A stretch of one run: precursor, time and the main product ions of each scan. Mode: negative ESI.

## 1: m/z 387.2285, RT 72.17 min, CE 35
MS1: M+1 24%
moz = [370.276,344.342,343.310,300.374,260.269,259.236,258.169,222.066,204.153,189.225];
rel_int = [210,281,369,331,60,120,656,1000,61,114];

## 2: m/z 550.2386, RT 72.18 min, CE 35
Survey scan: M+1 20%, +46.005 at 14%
moz = [532.287,514.256,506.434,470.368,454.220,373.803,308.161,290.118,254.185,219.878];
rel_int = [206,173,195,204,188,167,1000,654,452,230];

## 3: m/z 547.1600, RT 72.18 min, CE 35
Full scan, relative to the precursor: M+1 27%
moz = [369.047,353.217,341.278,325.078,310.191,294.069,283.255,270.172,192.099,177.103];
rel_int = [1000,318,106,649,111,107,84,251,106,123];

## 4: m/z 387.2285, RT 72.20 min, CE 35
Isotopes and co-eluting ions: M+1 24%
moz = [371.387,370.434,345.311,344.296,301.239,300.180,259.275,258.220,223.101,222.084];
rel_int = [396,92,253,194,271,88,156,131,518,1000];

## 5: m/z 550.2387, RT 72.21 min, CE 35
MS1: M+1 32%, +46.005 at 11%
moz = [532.324,514.306,506.217,504.202,454.195,421.389,308.176,290.081,272.152,254.130];
rel_int = [140,194,231,184,197,150,1000,714,173,297];

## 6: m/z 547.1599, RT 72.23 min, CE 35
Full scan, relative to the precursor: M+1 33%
moz = [529.150,369.102,353.130,341.159,325.216,310.190,278.071,270.104,193.204,191.937];
rel_int = [70,1000,198,181,545,97,65,232,100,169];

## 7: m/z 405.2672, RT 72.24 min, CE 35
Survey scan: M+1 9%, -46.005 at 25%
moz = [387.357,373.380,361.129,359.333,341.295,328.192,309.333,226.769,171.174,167.054];
rel_int = [94,67,145,1000,244,14,19,11,11,17];

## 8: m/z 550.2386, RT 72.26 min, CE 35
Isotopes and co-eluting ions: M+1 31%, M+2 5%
moz = [532.171,514.213,506.359,496.537,470.381,454.404,308.135,290.026,254.076,219.898];
rel_int = [105,313,148,90,158,171,1000,206,362,134];

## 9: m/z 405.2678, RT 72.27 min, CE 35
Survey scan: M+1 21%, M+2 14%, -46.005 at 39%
moz = [387.308,361.372,359.266,345.112,343.201,341.343,331.327,307.006,287.355,226.878];
rel_int = [111,154,1000,18,35,218,23,18,26,24];

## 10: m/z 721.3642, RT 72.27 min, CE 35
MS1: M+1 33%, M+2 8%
moz = [704.560,703.646,676.201,675.194,658.645,648.352,483.455,465.361,397.050,391.192];
rel_int = [78,109,1000,259,68,65,77,124,154,174];

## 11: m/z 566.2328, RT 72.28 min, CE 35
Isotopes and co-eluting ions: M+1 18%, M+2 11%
moz = [548.421,522.229,519.566,512.277,503.529,470.497,402.151,308.110,272.123,216.980];
rel_int = [524,979,254,181,394,725,161,1000,303,165];

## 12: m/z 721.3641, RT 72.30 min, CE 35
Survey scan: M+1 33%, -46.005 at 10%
moz = [708.355,678.432,676.371,675.310,638.292,576.398,408.239,398.232,391.384,390.668];
rel_int = [68,175,1000,251,161,62,64,85,117,81];

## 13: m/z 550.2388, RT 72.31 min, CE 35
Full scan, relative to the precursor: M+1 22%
moz = [533.398,507.294,505.143,479.516,471.384,455.324,309.064,308.202,291.151,290.096];
rel_int = [1000,877,540,406,380,672,555,686,403,745];

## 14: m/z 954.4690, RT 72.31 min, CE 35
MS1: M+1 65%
moz = [936.510,908.179,825.610,818.438,802.302,790.378,681.488,645.442,627.472,609.347];
rel_int = [947,141,314,334,181,351,580,1000,239,155];

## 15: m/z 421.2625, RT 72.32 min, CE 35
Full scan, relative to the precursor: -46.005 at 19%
moz = [402.884,377.212,375.097,359.393,357.222,339.262,325.318,315.384,225.152,208.216];
rel_int = [124,415,1000,167,737,242,749,118,138,116];

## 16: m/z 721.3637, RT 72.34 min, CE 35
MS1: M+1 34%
moz = [716.552,704.372,690.372,676.164,659.371,526.406,480.123,391.268,345.915,307.867];
rel_int = [54,130,94,1000,63,52,109,171,46,104];

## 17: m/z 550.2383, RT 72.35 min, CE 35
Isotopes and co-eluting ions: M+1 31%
moz = [533.275,515.197,488.205,425.398,309.209,295.317,291.080,289.923,255.319,254.226];
rel_int = [1000,479,509,567,991,460,473,573,787,560];

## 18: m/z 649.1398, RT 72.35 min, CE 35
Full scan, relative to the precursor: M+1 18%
moz = [631.395,630.446,605.384,604.771,602.953,574.798,519.177,458.520,375.257,252.888];
rel_int = [192,143,1000,738,295,168,113,105,130,92];

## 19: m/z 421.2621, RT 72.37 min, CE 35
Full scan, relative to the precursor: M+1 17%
moz = [404.361,403.378,398.369,377.265,376.435,375.023,357.326,339.286,325.199,224.904];
rel_int = [113,189,131,537,176,1000,464,435,365,170];

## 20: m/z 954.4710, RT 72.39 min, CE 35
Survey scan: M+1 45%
moz = [936.496,834.413,825.493,802.379,681.370,663.515,645.530,627.568,583.470,308.251];
rel_int = [1000,95,209,106,505,102,623,71,204,208];

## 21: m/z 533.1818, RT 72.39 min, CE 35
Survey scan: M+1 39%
moz = [527.308,515.062,496.358,489.330,487.387,482.234,444.284,433.412,415.351,330.094];
rel_int = [395,1000,212,952,808,271,315,279,218,223];

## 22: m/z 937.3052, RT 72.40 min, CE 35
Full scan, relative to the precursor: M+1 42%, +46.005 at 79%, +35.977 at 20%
moz = [909.752,849.550,817.486,799.281,773.228,649.442,625.196,621.678,497.058,471.435];
rel_int = [25,16,28,1000,93,31,17,18,18,17];

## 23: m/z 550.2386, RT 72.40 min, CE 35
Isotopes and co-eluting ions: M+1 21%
moz = [507.520,489.475,477.835,455.266,413.282,412.667,355.726,309.211,308.232,255.130];
rel_int = [667,277,228,474,1000,428,304,531,867,250];

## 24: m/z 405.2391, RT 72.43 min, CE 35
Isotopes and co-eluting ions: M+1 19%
moz = [387.289,361.300,360.102,359.209,343.314,341.340,278.250,261.270,233.230];
rel_int = [38,1000,16,336,64,41,81,24,89];

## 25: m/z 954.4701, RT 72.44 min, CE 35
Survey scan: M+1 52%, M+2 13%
moz = [936.482,834.178,818.135,802.331,684.439,681.412,645.445,583.664,571.677,308.229];
rel_int = [1000,219,201,371,85,944,625,141,91,136];

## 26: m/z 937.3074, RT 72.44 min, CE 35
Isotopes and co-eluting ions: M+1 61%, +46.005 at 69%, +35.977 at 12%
moz = [918.301,844.663,799.402,773.140,727.489,713.547,649.056,627.586,625.223,471.038];
rel_int = [13,13,1000,25,15,16,19,18,16,19];

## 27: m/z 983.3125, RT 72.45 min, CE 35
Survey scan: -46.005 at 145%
moz = [966.180,960.126,940.771,939.301,894.726,863.319,845.229,710.381,672.557,379.810];
rel_int = [427,909,461,340,353,460,591,476,1000,443];

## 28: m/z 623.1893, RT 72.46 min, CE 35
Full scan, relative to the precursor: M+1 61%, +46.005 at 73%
moz = [579.287,503.257,492.835,489.384,459.221,444.310,443.473,429.264,427.385,217.087];
rel_int = [146,1000,27,28,283,74,29,49,57,44];

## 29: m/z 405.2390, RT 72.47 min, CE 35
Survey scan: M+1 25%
moz = [387.442,361.287,359.220,343.293,341.304,278.241,261.200,233.237];
rel_int = [16,1000,154,51,30,67,11,73];

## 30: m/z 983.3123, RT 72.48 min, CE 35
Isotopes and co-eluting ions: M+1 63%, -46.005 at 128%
moz = [956.234,939.135,915.690,894.435,863.142,847.177,831.599,742.494,725.402,561.060];
rel_int = [576,467,373,417,590,416,325,451,301,1000];

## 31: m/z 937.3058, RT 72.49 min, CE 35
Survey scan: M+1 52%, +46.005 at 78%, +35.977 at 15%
moz = [919.164,893.202,849.414,817.185,799.295,773.380,771.560,757.577,583.354,502.287];
rel_int = [17,25,16,17,1000,46,18,21,16,19];

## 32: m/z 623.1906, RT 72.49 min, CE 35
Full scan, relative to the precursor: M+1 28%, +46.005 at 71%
moz = [579.269,576.550,503.226,459.205,444.198,429.078,427.239,365.084,317.033,217.101];
rel_int = [113,19,1000,136,36,40,78,16,20,50];

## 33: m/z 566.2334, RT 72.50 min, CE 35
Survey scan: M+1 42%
moz = [548.379,547.391,530.105,528.176,522.146,485.922,469.527,308.112,272.105,254.020];
rel_int = [175,115,120,100,208,116,119,1000,96,138];

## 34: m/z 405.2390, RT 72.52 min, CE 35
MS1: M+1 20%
moz = [387.278,361.282,359.314,343.289,341.373,278.260,261.186,233.147];
rel_int = [15,1000,101,42,15,56,18,80];

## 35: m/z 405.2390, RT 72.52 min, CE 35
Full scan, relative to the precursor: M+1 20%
moz = [388.357,362.304,361.333,360.381,344.408,279.316,278.314,260.241,234.249,233.152];
rel_int = [24,935,1000,69,39,47,76,24,62,94];

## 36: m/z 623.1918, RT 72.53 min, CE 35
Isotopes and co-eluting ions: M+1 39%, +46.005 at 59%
moz = [588.409,579.246,577.423,503.285,459.221,444.312,429.261,427.257,365.112,217.058];
rel_int = [13,108,11,1000,257,55,69,66,17,80];

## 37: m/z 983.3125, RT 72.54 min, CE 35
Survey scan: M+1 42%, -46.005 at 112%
moz = [946.426,913.474,886.964,845.124,813.235,740.314,739.616,688.589,665.417,415.044];
rel_int = [327,497,326,1000,826,380,385,421,420,311];

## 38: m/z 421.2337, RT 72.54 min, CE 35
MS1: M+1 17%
moz = [403.252,377.306,375.241,357.388,341.423,339.206,325.401,275.079,225.086,181.043];
rel_int = [229,764,513,609,81,107,246,84,1000,165];

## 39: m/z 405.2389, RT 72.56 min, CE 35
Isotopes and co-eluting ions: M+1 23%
moz = [388.248,362.398,361.296,360.232,344.293,279.272,278.226,261.292,234.171,233.212];
rel_int = [17,1000,372,57,52,53,31,14,51,57];

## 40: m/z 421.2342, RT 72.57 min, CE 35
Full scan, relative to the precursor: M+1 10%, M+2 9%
moz = [403.324,389.352,377.229,375.075,359.321,357.224,339.166,275.296,225.034,181.057];
rel_int = [229,155,620,137,238,516,134,99,1000,268];

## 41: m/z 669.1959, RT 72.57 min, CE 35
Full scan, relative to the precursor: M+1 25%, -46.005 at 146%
moz = [651.445,650.769,647.694,632.731,626.122,625.184,609.329,583.484,582.748,531.187];
rel_int = [1000,260,242,253,269,258,405,329,257,234];

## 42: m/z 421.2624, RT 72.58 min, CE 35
moz = [403.148,389.248,377.327,375.357,359.344,357.362,339.355,275.119,225.034,181.011];
rel_int = [125,262,725,313,232,832,243,133,1000,265];

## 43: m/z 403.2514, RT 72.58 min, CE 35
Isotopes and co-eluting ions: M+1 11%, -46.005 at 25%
moz = [385.335,375.149,371.818,359.285,357.232,339.265,315.166,309.292,307.215,205.193];
rel_int = [100,63,34,1000,831,428,53,32,48,47];

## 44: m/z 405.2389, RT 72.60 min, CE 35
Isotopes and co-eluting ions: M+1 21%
moz = [387.382,362.323,361.319,344.374,343.335,279.301,278.208,261.232,234.199,233.206];
rel_int = [17,507,1000,35,40,23,63,22,28,77];

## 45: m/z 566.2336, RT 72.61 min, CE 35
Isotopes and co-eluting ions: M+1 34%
moz = [548.159,522.440,494.432,470.262,469.356,308.152,290.120,271.962,254.143,179.019];
rel_int = [184,96,67,87,58,1000,79,109,106,76];

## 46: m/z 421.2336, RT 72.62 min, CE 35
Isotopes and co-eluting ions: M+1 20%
moz = [403.104,377.263,375.427,374.678,359.323,357.287,339.335,325.283,225.146,181.040];
rel_int = [345,917,261,141,203,395,147,367,1000,352];

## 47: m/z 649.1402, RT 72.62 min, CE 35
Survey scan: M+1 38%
moz = [631.400,605.326,603.185,544.129,540.835,515.219,503.666,471.445,459.236,273.257];
rel_int = [148,1000,161,147,49,43,86,50,56,57];

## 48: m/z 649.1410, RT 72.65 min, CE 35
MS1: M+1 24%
moz = [631.380,630.389,619.427,605.257,513.930,511.154,497.111,487.413,431.237,375.003];
rel_int = [75,151,139,1000,76,95,79,57,78,66];

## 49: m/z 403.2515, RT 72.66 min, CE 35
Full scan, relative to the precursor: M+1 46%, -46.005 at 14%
moz = [387.707,384.852,371.657,359.336,357.273,341.365,339.369,317.085,276.280,274.323];
rel_int = [31,30,26,1000,398,31,163,47,34,76];

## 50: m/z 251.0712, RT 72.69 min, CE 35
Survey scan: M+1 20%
moz = [235.072,233.122,223.194,222.087,209.188,208.197,207.247,181.085,179.013,149.062];
rel_int = [156,344,942,545,283,566,1000,160,159,110];

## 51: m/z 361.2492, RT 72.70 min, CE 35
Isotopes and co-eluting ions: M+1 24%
moz = [344.388,343.246,318.352,278.265,261.229,260.253,235.141,233.174,207.143,165.166];
rel_int = [269,1000,115,643,204,146,169,954,88,121];

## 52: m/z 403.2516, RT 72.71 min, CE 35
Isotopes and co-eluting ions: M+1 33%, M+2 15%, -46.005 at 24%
moz = [385.450,384.804,374.861,359.207,357.220,339.215,317.088,276.309,274.264,227.087];
rel_int = [99,240,72,1000,742,411,84,97,205,61];

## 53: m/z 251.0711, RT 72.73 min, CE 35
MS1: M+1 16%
moz = [235.023,233.211,225.070,223.053,222.072,209.016,208.157,207.174,185.074,179.092];
rel_int = [201,318,84,691,904,292,1000,935,120,209];

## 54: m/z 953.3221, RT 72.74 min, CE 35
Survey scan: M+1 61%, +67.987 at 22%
moz = [935.301,905.128,833.265,829.219,815.340,801.259,777.295,757.429,625.235,597.307];
rel_int = [762,511,606,455,729,1000,504,460,792,551];

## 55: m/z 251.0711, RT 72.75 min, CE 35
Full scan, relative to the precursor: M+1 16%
moz = [234.169,224.149,223.119,221.962,210.148,209.184,208.090,207.108,196.140,179.176];
rel_int = [207,976,1000,209,158,694,983,519,201,167];

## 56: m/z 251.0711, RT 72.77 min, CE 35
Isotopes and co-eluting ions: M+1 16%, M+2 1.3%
moz = [224.165,223.095,222.042,209.137,208.148,207.073,206.134,205.199,180.158,113.095];
rel_int = [176,1000,432,148,698,521,96,95,106,72];

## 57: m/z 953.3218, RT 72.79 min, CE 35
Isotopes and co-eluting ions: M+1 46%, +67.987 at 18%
moz = [935.306,905.378,815.524,801.350,777.316,771.368,757.381,756.704,755.891,597.361];
rel_int = [1000,573,344,681,803,373,420,327,557,370];

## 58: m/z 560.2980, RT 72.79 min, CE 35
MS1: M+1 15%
moz = [542.809,528.258,516.424,500.395,484.576,275.264];
rel_int = [10,13,32,1000,16,21];

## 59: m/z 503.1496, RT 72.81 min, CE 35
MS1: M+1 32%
moz = [488.443,485.302,459.218,456.802,441.154,387.158,383.282,338.822,295.135,251.150];
rel_int = [244,250,193,311,183,125,259,296,1000,902];

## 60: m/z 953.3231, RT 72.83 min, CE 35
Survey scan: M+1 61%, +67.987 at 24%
moz = [935.260,909.423,905.191,815.445,801.324,777.249,759.353,757.322,756.266,597.270];
rel_int = [1000,230,442,222,338,797,284,803,504,340];

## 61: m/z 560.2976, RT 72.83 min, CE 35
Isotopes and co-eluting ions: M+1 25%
moz = [542.286,514.225,500.321,497.378,496.240,309.974,275.268];
rel_int = [17,45,1000,15,27,14,50];

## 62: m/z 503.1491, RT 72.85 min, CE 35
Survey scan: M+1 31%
moz = [488.311,484.856,459.360,457.178,429.525,418.105,341.035,339.007,295.077,251.068];
rel_int = [144,125,163,127,58,73,75,217,348,1000];

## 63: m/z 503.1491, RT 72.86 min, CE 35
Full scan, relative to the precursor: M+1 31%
moz = [486.237,485.512,468.160,460.002,458.002,384.152,296.304,295.191,252.121,251.102];
rel_int = [310,151,401,229,403,126,128,190,933,1000];

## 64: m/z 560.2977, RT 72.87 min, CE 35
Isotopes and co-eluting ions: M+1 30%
moz = [542.405,500.359];
rel_int = [33,1000];

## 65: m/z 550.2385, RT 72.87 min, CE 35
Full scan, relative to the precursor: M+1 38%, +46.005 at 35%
moz = [514.383,506.259,496.316,465.141,458.701,454.449,308.192,290.200,272.186,254.157];
rel_int = [294,328,145,119,136,152,1000,552,226,288];

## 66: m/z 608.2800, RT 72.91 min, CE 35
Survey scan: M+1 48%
moz = [590.414,572.350,564.398,428.417,369.203,366.252,348.222,312.226,294.244,185.948];
rel_int = [207,98,297,97,66,1000,523,318,91,107];

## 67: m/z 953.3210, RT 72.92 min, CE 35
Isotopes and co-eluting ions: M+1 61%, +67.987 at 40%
moz = [936.272,906.329,802.206,801.324,778.270,777.293,757.302,756.195,701.418,597.407];
rel_int = [1000,354,714,282,590,386,690,391,528,505];

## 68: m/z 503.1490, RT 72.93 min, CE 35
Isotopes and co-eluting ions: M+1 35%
moz = [489.379,487.948,486.368,473.187,468.495,384.132,296.163,295.099,252.038,251.084];
rel_int = [312,273,144,141,89,116,86,252,667,1000];

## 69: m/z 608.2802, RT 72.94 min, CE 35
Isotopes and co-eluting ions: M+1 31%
moz = [590.362,572.443,564.437,554.469,366.132,348.138,330.105,312.195,294.077,268.037];
rel_int = [477,115,262,98,1000,717,115,389,109,89];

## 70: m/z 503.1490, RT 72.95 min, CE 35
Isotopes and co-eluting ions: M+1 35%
moz = [491.303,490.122,487.284,461.468,459.290,458.369,384.962,296.005,252.101,251.187];
rel_int = [308,508,290,610,294,316,334,394,1000,548];

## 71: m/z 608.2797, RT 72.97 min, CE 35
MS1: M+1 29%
moz = [590.307,572.422,564.480,428.343,400.303,366.177,348.097,312.100,294.239,185.991];
rel_int = [151,117,192,109,86,1000,879,306,154,97];

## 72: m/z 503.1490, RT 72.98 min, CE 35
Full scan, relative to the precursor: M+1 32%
moz = [490.416,489.311,487.509,461.371,459.486,343.326,300.813,253.225,252.035,251.150];
rel_int = [367,493,645,536,1000,270,260,850,740,316];

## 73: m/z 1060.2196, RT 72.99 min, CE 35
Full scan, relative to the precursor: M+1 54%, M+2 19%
moz = [809.246];
rel_int = [1000];

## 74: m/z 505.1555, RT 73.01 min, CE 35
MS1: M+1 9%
moz = [489.309,487.498,486.435,472.826,461.413,447.051,387.384,296.996,252.155,251.137];
rel_int = [808,771,521,723,655,746,485,497,771,1000];

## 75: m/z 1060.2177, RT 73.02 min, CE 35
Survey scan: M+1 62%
moz = [809.241,807.510];
rel_int = [1000,12];

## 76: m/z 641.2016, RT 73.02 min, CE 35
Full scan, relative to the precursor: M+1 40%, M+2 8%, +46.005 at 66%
moz = [521.252,503.216,477.255,459.244,357.275];
rel_int = [91,1000,21,25,19];

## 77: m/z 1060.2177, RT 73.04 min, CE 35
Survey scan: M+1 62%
moz = [810.238,809.252];
rel_int = [631,1000];

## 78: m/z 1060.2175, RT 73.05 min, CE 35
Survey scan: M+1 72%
moz = [809.235,807.270];
rel_int = [1000,12];

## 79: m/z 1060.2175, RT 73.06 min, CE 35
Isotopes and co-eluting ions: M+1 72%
moz = [810.254,809.251];
rel_int = [882,1000];

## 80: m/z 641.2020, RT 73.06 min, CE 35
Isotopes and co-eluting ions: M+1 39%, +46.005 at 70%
moz = [521.115,503.233,477.424,459.256,357.161];
rel_int = [85,1000,30,21,21];

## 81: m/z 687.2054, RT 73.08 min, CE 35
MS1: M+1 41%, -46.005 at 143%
moz = [668.144,642.745,641.093,591.109,573.236,562.333,524.307,434.283,409.267,311.216];
rel_int = [671,729,679,665,625,698,716,1000,666,662];

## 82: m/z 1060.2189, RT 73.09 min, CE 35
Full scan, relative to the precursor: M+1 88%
moz = [810.282,809.298];
rel_int = [826,1000];

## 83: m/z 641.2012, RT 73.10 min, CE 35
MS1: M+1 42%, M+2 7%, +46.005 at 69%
moz = [521.161,503.251,477.224,459.302,357.144];
rel_int = [81,1000,25,22,23];

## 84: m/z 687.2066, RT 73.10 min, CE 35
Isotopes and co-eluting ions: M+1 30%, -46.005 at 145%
moz = [669.373,667.284,641.112,625.951,549.309,548.415,507.234,434.685,417.415,280.293];
rel_int = [602,193,226,265,291,354,287,1000,396,352];

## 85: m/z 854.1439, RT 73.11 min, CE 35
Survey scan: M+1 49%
moz = [810.309,809.203,603.058,559.271,558.181];
rel_int = [35,1000,760,351,435];

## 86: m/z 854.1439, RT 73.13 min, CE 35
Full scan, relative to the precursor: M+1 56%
moz = [810.277,809.218,603.069,601.221,559.282,558.214,557.545];
rel_int = [23,1000,671,11,332,349,37];

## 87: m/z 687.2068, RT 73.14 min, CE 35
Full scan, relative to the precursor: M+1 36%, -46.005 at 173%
moz = [669.246,643.391,639.384,561.788,539.793,465.465,409.489,345.213,279.919,279.278];
rel_int = [1000,566,485,412,626,577,314,594,487,548];

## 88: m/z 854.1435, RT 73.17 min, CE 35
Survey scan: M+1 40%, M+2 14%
moz = [810.346,809.220,603.081,559.272,558.183];
rel_int = [18,1000,731,378,391];

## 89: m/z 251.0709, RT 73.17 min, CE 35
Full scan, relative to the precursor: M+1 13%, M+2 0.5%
moz = [225.125,224.145,223.239,222.212,210.105,209.067,208.175,207.218,176.084,149.016];
rel_int = [884,917,595,223,123,1000,650,133,98,90];

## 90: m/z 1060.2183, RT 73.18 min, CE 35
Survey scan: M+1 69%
moz = [811.257,810.269,809.421];
rel_int = [773,1000,432];

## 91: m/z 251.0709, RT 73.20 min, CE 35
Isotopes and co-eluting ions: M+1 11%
moz = [225.198,224.043,222.182,210.061,209.166,208.109,207.144,180.916,180.028,149.942];
rel_int = [750,452,115,352,1000,466,432,172,132,130];

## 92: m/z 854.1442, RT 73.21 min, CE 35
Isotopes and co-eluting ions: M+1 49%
moz = [811.291,810.251,809.301,604.195,603.083,560.290,559.217,558.171];
rel_int = [19,541,1000,301,845,143,497,515];

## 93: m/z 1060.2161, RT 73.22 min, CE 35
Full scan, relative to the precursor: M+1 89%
moz = [811.263,810.268,809.444];
rel_int = [534,1000,465];

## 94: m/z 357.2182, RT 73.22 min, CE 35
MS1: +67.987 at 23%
moz = [340.341,339.305,314.284,274.296,272.300,271.196,254.229,231.221,203.193,189.060];
rel_int = [856,1000,433,369,445,326,502,276,416,261];

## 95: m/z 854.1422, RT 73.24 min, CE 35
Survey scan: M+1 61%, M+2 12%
moz = [811.331,810.228,809.292,604.185,603.107,560.279,559.233,558.184];
rel_int = [16,495,1000,250,861,109,512,438];

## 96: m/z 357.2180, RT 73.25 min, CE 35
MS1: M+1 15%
moz = [340.377,339.303,314.284,274.248,272.302,271.222,254.194,205.103,203.208,189.160];
rel_int = [969,1000,601,342,514,493,614,308,495,331];

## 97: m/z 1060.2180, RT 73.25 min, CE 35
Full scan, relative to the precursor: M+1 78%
moz = [811.267,810.274,809.248];
rel_int = [391,1000,294];

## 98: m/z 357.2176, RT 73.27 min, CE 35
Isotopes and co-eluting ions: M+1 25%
moz = [340.224,339.262,274.313,272.231,271.262,254.167,231.125,205.029,203.146,189.123];
rel_int = [1000,799,313,378,297,521,258,224,434,249];

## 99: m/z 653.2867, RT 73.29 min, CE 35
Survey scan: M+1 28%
moz = [638.555,635.546,617.316,609.396,563.526,547.192,501.202,489.083,433.125,401.072];
rel_int = [298,676,744,310,1000,370,986,355,497,300];

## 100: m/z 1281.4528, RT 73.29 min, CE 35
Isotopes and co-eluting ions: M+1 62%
moz = [1263.425,1245.383,1233.431,1139.389,1105.327,1087.401,1085.721,1069.278,909.492,713.466];
rel_int = [1000,161,296,231,338,277,101,218,123,127];

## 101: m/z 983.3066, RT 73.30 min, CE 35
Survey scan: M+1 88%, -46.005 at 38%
moz = [965.976,964.828,938.652,936.872,917.812,854.378,847.157,819.255,730.837,653.353];
rel_int = [375,646,413,723,664,376,362,1000,327,687];

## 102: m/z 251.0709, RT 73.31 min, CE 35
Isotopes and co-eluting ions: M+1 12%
moz = [222.949,222.126,209.172,208.076,207.223,193.977,179.035,149.950,148.980,146.029];
rel_int = [828,417,337,1000,461,284,365,121,408,117];

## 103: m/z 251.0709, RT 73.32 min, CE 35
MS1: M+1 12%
moz = [238.098,224.181,223.084,222.166,209.156,208.119,207.078,181.039,180.106,149.008];
rel_int = [66,509,1000,431,366,646,786,70,68,75];

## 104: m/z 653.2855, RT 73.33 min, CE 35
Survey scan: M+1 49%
moz = [635.374,634.163,609.337,608.551,607.500,593.180,590.040,567.119,517.291,401.237];
rel_int = [762,615,530,411,705,1000,502,980,441,403];

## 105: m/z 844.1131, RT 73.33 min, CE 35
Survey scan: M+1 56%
moz = [593.134];
rel_int = [1000];

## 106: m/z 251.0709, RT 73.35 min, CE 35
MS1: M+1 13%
moz = [232.982,223.170,222.052,209.110,208.193,207.183,195.835,195.209,194.061,146.021];
rel_int = [47,1000,487,93,164,492,75,117,105,95];

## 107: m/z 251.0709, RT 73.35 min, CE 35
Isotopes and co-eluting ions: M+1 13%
moz = [224.150,223.016,221.952,219.968,209.913,209.035,208.120,207.183,180.822,155.874];
rel_int = [660,1000,352,177,93,700,864,575,87,108];

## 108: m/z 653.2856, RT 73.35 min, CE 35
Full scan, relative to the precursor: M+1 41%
moz = [637.932,635.032,617.138,591.187,557.301,524.099,515.381,459.255,423.362,386.882];
rel_int = [396,1000,481,301,354,346,375,278,245,683];

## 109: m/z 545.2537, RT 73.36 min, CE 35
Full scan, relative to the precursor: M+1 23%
moz = [499.108,483.063,481.244,469.535,463.346,328.234,315.321,293.004,269.245,261.238];
rel_int = [416,695,1000,696,544,519,723,424,446,456];

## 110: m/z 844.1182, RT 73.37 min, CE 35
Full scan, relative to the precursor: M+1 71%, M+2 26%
moz = [593.119];
rel_int = [1000];

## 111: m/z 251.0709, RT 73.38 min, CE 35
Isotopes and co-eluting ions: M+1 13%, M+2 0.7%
moz = [223.177,222.232,209.178,208.068,207.119,206.207,185.034,180.045,174.084,168.896];
rel_int = [930,1000,100,436,786,238,67,158,92,135];

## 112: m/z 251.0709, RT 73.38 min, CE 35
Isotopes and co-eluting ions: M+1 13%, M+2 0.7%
moz = [224.149,223.129,222.079,210.071,209.063,208.112,207.089,206.193,186.154,146.006];
rel_int = [474,444,403,108,344,1000,510,112,123,108];

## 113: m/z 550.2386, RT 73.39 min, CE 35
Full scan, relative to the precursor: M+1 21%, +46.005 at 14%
moz = [532.032,514.252,506.108,454.442,416.321,384.193,367.431,308.171,290.205,254.058];
rel_int = [156,190,239,103,154,1000,95,446,230,192];

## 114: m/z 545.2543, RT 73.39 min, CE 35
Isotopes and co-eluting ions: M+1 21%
moz = [527.496,526.536,513.586,499.433,481.096,457.186,455.293,426.740,397.153,319.154];
rel_int = [237,313,741,425,414,332,496,840,1000,691];

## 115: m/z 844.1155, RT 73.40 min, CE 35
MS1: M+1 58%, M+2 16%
moz = [783.440,593.245];
rel_int = [13,1000];

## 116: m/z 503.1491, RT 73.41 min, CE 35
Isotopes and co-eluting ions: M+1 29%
moz = [488.204,484.546,459.065,457.268,456.339,401.481,383.042,365.197,295.101,251.065];
rel_int = [99,34,90,130,52,33,86,44,134,1000];

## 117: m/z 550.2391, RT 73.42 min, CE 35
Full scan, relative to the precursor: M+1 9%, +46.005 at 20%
moz = [514.322,506.341,454.105,384.194,366.221,308.168,290.155,271.979,254.176,219.846];
rel_int = [305,229,176,1000,159,504,219,91,148,103];

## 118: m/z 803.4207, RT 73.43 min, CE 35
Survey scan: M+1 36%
moz = [741.652,678.046,667.293,651.042,633.221,561.096,551.772,545.283,530.824,401.126];
rel_int = [389,394,343,1000,597,496,382,659,334,445];

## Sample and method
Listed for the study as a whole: Petroselinum crispum, blank sample
MS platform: LTQ-FT (Thermo Fisher Scientific)
Run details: cultivar: Paramount; tissue: root; treatment: cultivation shelf grown, 34S labeled; organism: Petroselinum crispum
Project: LC-MS analysis of parsley
Accession: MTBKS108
